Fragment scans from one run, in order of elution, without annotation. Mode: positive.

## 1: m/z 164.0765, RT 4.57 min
- 105.029 | 999,
- 106.032 | 128,
- 164.076 | 409

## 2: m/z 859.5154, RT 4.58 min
- 89.054 | 27,
- 133.083 | 39,
- 177.113 | 28,
- 188.100 | 14,
- 232.128 | 9,
- 243.149 | 8,
- 247.206 | 20,
- 291.234 | 18,
- 451.228 | 8,
- 816.468 | 14,
- 849.025 | 8,
- 849.511 | 8,
- 855.564 | 14,
- 856.505 | 31,
- 857.036 | 103,
- 857.114 | 8,
- 857.533 | 104,
- 859.512 | 999

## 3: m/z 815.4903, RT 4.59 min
- 87.040 | 15,
- 89.054 | 22,
- 131.069 | 12,
- 133.083 | 47,
- 166.088 | 11,
- 177.110 | 25,
- 199.126 | 10,
- 221.139 | 20,
- 243.150 | 15,
- 247.207 | 11,
- 265.161 | 19,
- 291.228 | 19,
- 335.258 | 12,
- 782.480 | 10,
- 812.477 | 40,
- 813.003 | 116,
- 813.511 | 111,
- 815.486 | 999

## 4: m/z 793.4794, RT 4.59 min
- 89.055 | 30,
- 133.083 | 51,
- 177.111 | 51,
- 188.103 | 10,
- 199.124 | 18,
- 221.138 | 26,
- 243.150 | 13,
- 247.205 | 18,
- 265.165 | 10,
- 291.231 | 22,
- 335.260 | 11,
- 353.215 | 11,
- 451.232 | 9,
- 782.478 | 9,
- 790.464 | 42,
- 790.990 | 105,
- 791.493 | 75,
- 793.474 | 999

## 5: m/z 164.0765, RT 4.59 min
- 105.029 | 999,
- 106.033 | 91,
- 164.076 | 388

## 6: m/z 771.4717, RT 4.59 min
- 89.055 | 37,
- 131.066 | 18,
- 133.082 | 84,
- 155.098 | 22,
- 175.095 | 19,
- 177.111 | 57,
- 199.125 | 23,
- 221.137 | 42,
- 243.152 | 17,
- 247.207 | 22,
- 265.166 | 19,
- 291.233 | 31,
- 292.239 | 14,
- 427.105 | 14,
- 768.453 | 49,
- 768.976 | 112,
- 769.480 | 95,
- 771.461 | 999

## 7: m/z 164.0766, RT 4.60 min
- 105.029 | 999,
- 106.032 | 92,
- 164.076 | 379

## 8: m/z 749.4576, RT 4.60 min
- 87.039 | 17,
- 89.055 | 37,
- 133.082 | 77,
- 144.074 | 14,
- 165.087 | 16,
- 166.090 | 18,
- 177.111 | 62,
- 188.103 | 15,
- 199.124 | 21,
- 221.138 | 28,
- 243.150 | 22,
- 247.203 | 24,
- 265.162 | 27,
- 291.232 | 37,
- 746.439 | 42,
- 746.963 | 114,
- 747.471 | 90,
- 749.447 | 999

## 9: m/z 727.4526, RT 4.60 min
- 89.054 | 331,
- 124.078 | 153,
- 131.067 | 146,
- 133.083 | 999,
- 155.098 | 177,
- 165.088 | 136,
- 175.095 | 143,
- 177.111 | 852,
- 199.125 | 303,
- 221.137 | 455,
- 243.151 | 240,
- 247.205 | 320,
- 265.165 | 173,
- 291.233 | 393,
- 469.356 | 198,
- 724.428 | 400,
- 724.955 | 998,
- 725.460 | 868

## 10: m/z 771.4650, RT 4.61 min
- 87.039 | 18,
- 89.055 | 37,
- 121.062 | 16,
- 133.082 | 71,
- 177.111 | 67,
- 199.124 | 19,
- 221.139 | 34,
- 243.153 | 17,
- 247.206 | 20,
- 265.163 | 15,
- 287.177 | 13,
- 291.230 | 30,
- 427.106 | 15,
- 738.962 | 21,
- 768.456 | 45,
- 768.979 | 139,
- 769.481 | 128,
- 771.460 | 999

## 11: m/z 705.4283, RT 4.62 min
- 365.136 | 999,
- 366.140 | 206,
- 702.943 | 62,
- 703.444 | 48,
- 705.422 | 458

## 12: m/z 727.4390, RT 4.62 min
- 89.055 | 34,
- 131.067 | 13,
- 133.083 | 65,
- 155.097 | 15,
- 166.089 | 19,
- 175.095 | 15,
- 177.111 | 50,
- 199.123 | 20,
- 221.139 | 26,
- 243.149 | 15,
- 247.206 | 22,
- 291.232 | 33,
- 469.351 | 20,
- 716.445 | 16,
- 724.424 | 24,
- 724.954 | 111,
- 725.458 | 97,
- 727.434 | 999

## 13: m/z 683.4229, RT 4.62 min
- 89.055 | 516,
- 124.077 | 120,
- 133.084 | 735,
- 155.097 | 170,
- 165.088 | 131,
- 177.110 | 642,
- 199.124 | 241,
- 221.137 | 348,
- 243.151 | 235,
- 247.205 | 238,
- 265.165 | 177,
- 291.232 | 311,
- 365.135 | 197,
- 366.138 | 216,
- 672.418 | 126,
- 680.396 | 322,
- 680.929 | 999,
- 681.433 | 674

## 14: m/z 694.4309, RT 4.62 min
- 89.055 | 596,
- 133.083 | 999,
- 166.087 | 442,
- 177.111 | 587,
- 188.101 | 312,
- 210.115 | 328,
- 221.137 | 311,
- 232.129 | 309,
- 254.141 | 323,
- 276.155 | 400,
- 289.188 | 261,
- 291.234 | 606,
- 311.206 | 288,
- 407.203 | 288,
- 451.230 | 378,
- 691.399 | 630,
- 691.894 | 527,
- 694.433 | 759

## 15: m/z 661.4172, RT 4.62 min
- 89.054 | 532,
- 133.083 | 977,
- 146.091 | 155,
- 155.097 | 193,
- 165.088 | 185,
- 177.111 | 632,
- 199.125 | 185,
- 221.137 | 491,
- 243.151 | 276,
- 247.206 | 373,
- 265.165 | 321,
- 291.233 | 360,
- 365.137 | 567,
- 650.405 | 166,
- 658.386 | 401,
- 658.914 | 999,
- 659.418 | 574,
- 659.912 | 232

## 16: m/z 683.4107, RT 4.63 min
- 87.040 | 13,
- 89.055 | 22,
- 133.083 | 48,
- 155.097 | 12,
- 166.088 | 11,
- 177.111 | 41,
- 210.116 | 12,
- 221.139 | 20,
- 243.149 | 23,
- 247.204 | 17,
- 291.231 | 32,
- 365.135 | 19,
- 366.141 | 16,
- 672.416 | 14,
- 680.403 | 25,
- 680.926 | 101,
- 681.430 | 87,
- 683.408 | 999

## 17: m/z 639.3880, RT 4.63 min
- 89.055 | 31,
- 121.062 | 14,
- 131.068 | 13,
- 133.083 | 52,
- 155.098 | 19,
- 165.088 | 17,
- 177.111 | 47,
- 188.101 | 12,
- 199.126 | 21,
- 221.137 | 28,
- 247.206 | 17,
- 265.165 | 14,
- 291.232 | 27,
- 628.391 | 13,
- 636.373 | 23,
- 636.897 | 46,
- 637.407 | 42,
- 639.382 | 999

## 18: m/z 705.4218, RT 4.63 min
- 89.054 | 34,
- 124.078 | 15,
- 133.083 | 49,
- 166.087 | 11,
- 177.111 | 29,
- 221.136 | 27,
- 247.207 | 17,
- 265.161 | 15,
- 291.231 | 28,
- 309.191 | 11,
- 365.136 | 172,
- 366.137 | 29,
- 694.435 | 13,
- 694.938 | 14,
- 702.415 | 27,
- 702.942 | 86,
- 703.445 | 105,
- 705.422 | 999

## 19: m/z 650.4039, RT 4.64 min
- 89.055 | 574,
- 133.081 | 999,
- 144.073 | 597,
- 166.089 | 454,
- 177.110 | 496,
- 184.070 | 738,
- 188.102 | 537,
- 210.114 | 395,
- 232.127 | 422,
- 247.206 | 377,
- 276.156 | 485,
- 291.230 | 723,
- 333.216 | 375,
- 337.104 | 801,
- 355.232 | 394,
- 451.232 | 536,
- 647.372 | 719,
- 647.869 | 623

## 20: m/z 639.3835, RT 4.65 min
- 89.055 | 25,
- 127.144 | 8,
- 133.082 | 41,
- 155.097 | 15,
- 165.090 | 13,
- 177.110 | 37,
- 199.123 | 9,
- 209.118 | 9,
- 221.136 | 15,
- 243.149 | 9,
- 247.206 | 20,
- 291.230 | 20,
- 628.389 | 11,
- 628.892 | 16,
- 636.375 | 19,
- 636.902 | 61,
- 637.406 | 53,
- 639.382 | 999

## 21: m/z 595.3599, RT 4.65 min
- 85.096 | 16,
- 89.055 | 26,
- 121.061 | 13,
- 124.078 | 14,
- 133.082 | 49,
- 155.097 | 15,
- 166.088 | 10,
- 177.110 | 47,
- 199.122 | 20,
- 221.137 | 26,
- 247.205 | 17,
- 291.234 | 23,
- 584.368 | 10,
- 584.866 | 10,
- 592.348 | 33,
- 592.877 | 37,
- 593.382 | 35,
- 595.356 | 999

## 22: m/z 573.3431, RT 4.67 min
- 87.040 | 12,
- 89.054 | 38,
- 133.083 | 54,
- 155.095 | 15,
- 177.110 | 62,
- 199.125 | 14,
- 209.115 | 17,
- 221.136 | 21,
- 247.204 | 18,
- 291.233 | 30,
- 562.353 | 18,
- 562.853 | 24,
- 570.335 | 42,
- 570.667 | 19,
- 570.858 | 44,
- 571.000 | 22,
- 571.364 | 41,
- 573.343 | 999

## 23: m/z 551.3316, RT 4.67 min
- 85.096 | 16,
- 89.055 | 23,
- 121.061 | 23,
- 124.078 | 12,
- 133.081 | 46,
- 155.099 | 21,
- 166.087 | 10,
- 177.109 | 35,
- 199.124 | 18,
- 210.114 | 12,
- 221.136 | 13,
- 243.151 | 13,
- 247.205 | 11,
- 540.841 | 12,
- 548.326 | 33,
- 548.845 | 18,
- 549.352 | 30,
- 551.330 | 999

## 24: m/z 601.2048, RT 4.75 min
- 87.038 | 7,
- 89.052 | 10,
- 133.083 | 16,
- 177.110 | 16,
- 233.076 | 36,
- 265.150 | 8,
- 319.232 | 6,
- 365.135 | 16,
- 381.095 | 60,
- 382.097 | 21,
- 479.167 | 18,
- 583.451 | 13,
- 584.454 | 11,
- 591.364 | 7,
- 598.389 | 9,
- 599.353 | 18,
- 599.412 | 10,
- 601.205 | 999

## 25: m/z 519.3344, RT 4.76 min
- 517.371 | 999,
- 519.333 | 478

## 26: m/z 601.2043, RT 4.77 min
- 89.055 | 6,
- 133.084 | 7,
- 177.109 | 8,
- 233.076 | 34,
- 234.081 | 5,
- 381.093 | 63,
- 382.095 | 11,
- 479.168 | 35,
- 480.168 | 15,
- 597.393 | 10,
- 598.387 | 10,
- 599.359 | 6,
- 601.205 | 999

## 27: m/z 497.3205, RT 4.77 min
- 85.096 | 26,
- 89.055 | 59,
- 99.113 | 15,
- 113.129 | 18,
- 131.064 | 10,
- 133.082 | 61,
- 166.089 | 9,
- 177.111 | 21,
- 210.116 | 13,
- 298.166 | 9,
- 327.201 | 14,
- 373.213 | 9,
- 395.222 | 15,
- 494.313 | 21,
- 494.816 | 17,
- 495.336 | 19,
- 495.393 | 11,
- 497.320 | 999

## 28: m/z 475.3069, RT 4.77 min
- 473.345 | 999,
- 475.306 | 636

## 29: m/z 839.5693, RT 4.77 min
- 133.083 | 6,
- 818.579 | 6,
- 835.626 | 22,
- 836.627 | 14,
- 837.560 | 9,
- 839.570 | 999

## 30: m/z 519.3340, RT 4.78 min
- 517.371 | 999,
- 519.333 | 841

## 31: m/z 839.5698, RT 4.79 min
- 835.615 | 11,
- 836.618 | 6,
- 839.569 | 999

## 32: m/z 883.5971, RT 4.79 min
- 177.110 | 5,
- 879.641 | 23,
- 880.646 | 18,
- 881.519 | 6,
- 881.634 | 6,
- 883.595 | 999

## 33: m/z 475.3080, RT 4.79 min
- 133.083 | 45,
- 177.109 | 33,
- 472.295 | 38,
- 473.346 | 826,
- 475.307 | 999

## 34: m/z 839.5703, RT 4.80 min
- 835.621 | 16,
- 836.621 | 8,
- 837.550 | 7,
- 839.570 | 999

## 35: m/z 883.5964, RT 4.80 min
- 879.648 | 14,
- 880.648 | 9,
- 881.519 | 6,
- 883.596 | 999

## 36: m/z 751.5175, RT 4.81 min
- 749.440 | 7,
- 751.517 | 999

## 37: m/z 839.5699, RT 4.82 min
- 835.616 | 18,
- 836.617 | 6,
- 839.568 | 999

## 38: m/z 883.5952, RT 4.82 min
- 879.649 | 17,
- 880.652 | 11,
- 881.642 | 9,
- 883.594 | 999

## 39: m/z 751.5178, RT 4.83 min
- 749.442 | 5,
- 751.517 | 999

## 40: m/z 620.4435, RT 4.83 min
- 477.987 | 22,
- 540.005 | 65,
- 558.011 | 18,
- 620.443 | 999

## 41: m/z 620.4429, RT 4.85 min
- 540.006 | 30,
- 620.443 | 999

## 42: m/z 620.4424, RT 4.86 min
- 540.003 | 17,
- 620.442 | 999

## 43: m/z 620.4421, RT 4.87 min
- 540.006 | 24,
- 558.016 | 16,
- 620.443 | 999

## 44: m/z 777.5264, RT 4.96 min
- 355.282 | 878,
- 356.285 | 182,
- 445.232 | 999,
- 446.237 | 315,
- 447.240 | 43

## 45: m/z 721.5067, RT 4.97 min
- 108.082 | 5,
- 141.081 | 6,
- 177.113 | 10,
- 264.122 | 5,
- 270.815 | 5,
- 286.295 | 6,
- 337.104 | 6,
- 395.285 | 5,
- 433.289 | 7,
- 555.909 | 5,
- 665.468 | 6,
- 717.601 | 7,
- 718.465 | 18,
- 718.557 | 6,
- 719.437 | 25,
- 719.490 | 17,
- 719.590 | 6,
- 721.507 | 999

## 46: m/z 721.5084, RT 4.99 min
- 89.056 | 10,
- 179.101 | 7,
- 210.097 | 6,
- 290.185 | 5,
- 355.277 | 6,
- 377.269 | 5,
- 407.248 | 6,
- 413.995 | 5,
- 467.376 | 10,
- 496.845 | 6,
- 708.482 | 6,
- 714.917 | 5,
- 717.451 | 6,
- 718.442 | 7,
- 719.366 | 6,
- 719.434 | 28,
- 719.473 | 25,
- 721.507 | 999

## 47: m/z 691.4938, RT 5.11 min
- 133.082 | 35,
- 184.081 | 45,
- 187.149 | 41,
- 227.117 | 36,
- 337.107 | 42,
- 351.274 | 38,
- 391.223 | 36,
- 415.239 | 101,
- 416.736 | 35,
- 422.260 | 39,
- 451.267 | 94,
- 493.355 | 42,
- 507.369 | 39,
- 686.443 | 51,
- 688.405 | 74,
- 688.451 | 56,
- 689.435 | 182,
- 691.492 | 999

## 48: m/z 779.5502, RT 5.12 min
- 215.105 | 29,
- 312.844 | 24,
- 317.154 | 24,
- 337.104 | 44,
- 339.287 | 22,
- 355.223 | 21,
- 427.212 | 26,
- 451.259 | 31,
- 451.996 | 36,
- 465.309 | 34,
- 775.525 | 49,
- 776.446 | 41,
- 776.539 | 39,
- 776.596 | 29,
- 777.378 | 22,
- 777.442 | 34,
- 777.506 | 57,
- 779.547 | 999

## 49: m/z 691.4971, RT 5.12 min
- 251.755 | 29,
- 311.176 | 23,
- 337.111 | 31,
- 339.182 | 29,
- 347.132 | 31,
- 377.149 | 21,
- 447.273 | 22,
- 451.264 | 121,
- 452.271 | 36,
- 507.363 | 23,
- 633.301 | 26,
- 633.421 | 26,
- 675.456 | 25,
- 688.431 | 29,
- 689.347 | 23,
- 689.427 | 121,
- 689.468 | 90,
- 691.492 | 999

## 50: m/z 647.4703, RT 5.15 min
- 108.083 | 13,
- 315.232 | 14,
- 337.105 | 314,
- 355.219 | 16,
- 639.598 | 13,
- 644.432 | 27,
- 644.468 | 24,
- 645.357 | 16,
- 645.402 | 58,
- 645.455 | 40,
- 647.471 | 999

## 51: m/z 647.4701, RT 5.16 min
- 175.140 | 13,
- 226.139 | 16,
- 231.055 | 11,
- 266.071 | 11,
- 267.165 | 13,
- 327.230 | 13,
- 335.259 | 12,
- 337.104 | 252,
- 338.108 | 31,
- 375.217 | 15,
- 439.361 | 17,
- 456.346 | 17,
- 589.305 | 12,
- 632.489 | 14,
- 643.441 | 15,
- 644.442 | 36,
- 645.399 | 88,
- 647.469 | 999

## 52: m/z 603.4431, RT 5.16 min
- 99.040 | 12,
- 128.070 | 11,
- 237.094 | 14,
- 261.111 | 20,
- 273.168 | 12,
- 365.130 | 15,
- 383.211 | 11,
- 400.328 | 16,
- 412.256 | 11,
- 504.247 | 11,
- 600.358 | 45,
- 600.415 | 40,
- 601.313 | 16,
- 601.378 | 46,
- 601.423 | 56,
- 601.472 | 12,
- 601.816 | 11,
- 603.445 | 999

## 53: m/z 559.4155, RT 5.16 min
- 138.054 | 12,
- 141.064 | 12,
- 203.047 | 14,
- 203.101 | 15,
- 215.133 | 17,
- 229.154 | 11,
- 241.142 | 13,
- 271.232 | 14,
- 281.137 | 14,
- 500.415 | 17,
- 512.541 | 16,
- 515.320 | 12,
- 539.395 | 13,
- 556.411 | 25,
- 557.197 | 25,
- 557.340 | 47,
- 557.399 | 68,
- 559.415 | 999

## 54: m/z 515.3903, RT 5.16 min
- 109.097 | 20,
- 140.112 | 17,
- 160.116 | 16,
- 175.065 | 17,
- 177.161 | 17,
- 179.069 | 16,
- 215.090 | 18,
- 273.013 | 17,
- 327.203 | 21,
- 337.178 | 19,
- 355.211 | 19,
- 397.268 | 30,
- 447.260 | 18,
- 454.339 | 27,
- 481.318 | 21,
- 513.311 | 53,
- 513.355 | 250,
- 515.387 | 999

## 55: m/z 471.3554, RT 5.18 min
- 133.084 | 16,
- 138.050 | 18,
- 199.156 | 18,
- 205.120 | 22,
- 209.136 | 16,
- 275.253 | 15,
- 300.217 | 17,
- 352.275 | 15,
- 383.336 | 55,
- 410.313 | 21,
- 425.354 | 20,
- 446.265 | 19,
- 453.339 | 189,
- 454.343 | 61,
- 455.341 | 26,
- 457.346 | 15,
- 469.335 | 60,
- 471.362 | 999

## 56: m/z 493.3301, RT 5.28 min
- 89.054 | 110,
- 93.061 | 147,
- 139.071 | 110,
- 181.108 | 113,
- 195.100 | 103,
- 195.171 | 96,
- 207.100 | 106,
- 217.142 | 96,
- 277.214 | 130,
- 373.238 | 137,
- 403.336 | 140,
- 413.330 | 233,
- 414.333 | 140,
- 441.203 | 140,
- 449.296 | 370,
- 491.229 | 161,
- 491.335 | 547,
- 493.329 | 999

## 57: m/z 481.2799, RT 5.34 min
- 123.075 | 93,
- 167.070 | 221,
- 169.088 | 100,
- 175.151 | 90,
- 183.096 | 221,
- 203.178 | 108,
- 207.099 | 683,
- 325.195 | 100,
- 397.318 | 95,
- 423.201 | 93,
- 443.344 | 221,
- 444.368 | 93,
- 461.357 | 95,
- 479.210 | 128,
- 479.265 | 994,
- 479.334 | 371,
- 479.387 | 143,
- 481.280 | 999

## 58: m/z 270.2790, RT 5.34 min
- 85.094 | 64,
- 121.102 | 61,
- 133.093 | 80,
- 139.115 | 86,
- 141.164 | 67,
- 173.093 | 61,
- 177.163 | 73,
- 199.165 | 93,
- 205.001 | 83,
- 205.208 | 93,
- 229.110 | 67,
- 233.190 | 70,
- 266.043 | 86,
- 270.279 | 999

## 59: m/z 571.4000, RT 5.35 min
- 81.064 | 91,
- 97.066 | 83,
- 115.072 | 117,
- 156.090 | 159,
- 185.118 | 154,
- 215.095 | 86,
- 216.139 | 81,
- 227.123 | 91,
- 279.180 | 81,
- 313.277 | 177,
- 345.704 | 78,
- 353.227 | 83,
- 399.247 | 112,
- 439.205 | 104,
- 508.353 | 83,
- 551.378 | 89,
- 569.402 | 999,
- 571.399 | 164

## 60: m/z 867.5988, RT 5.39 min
- 158.986 | 71,
- 263.158 | 59,
- 298.120 | 73,
- 310.291 | 75,
- 393.162 | 63,
- 507.383 | 87,
- 551.317 | 999,
- 552.315 | 288,
- 553.325 | 73,
- 559.294 | 67,
- 765.394 | 65,
- 863.568 | 170,
- 863.602 | 174,
- 864.530 | 136,
- 864.584 | 227,
- 865.535 | 69,
- 865.794 | 81,
- 867.600 | 825

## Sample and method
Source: Homo sapiens
Acquired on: maXis
Run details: material: skin; clinical group: healthy
Data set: DrugMetabolism
Repository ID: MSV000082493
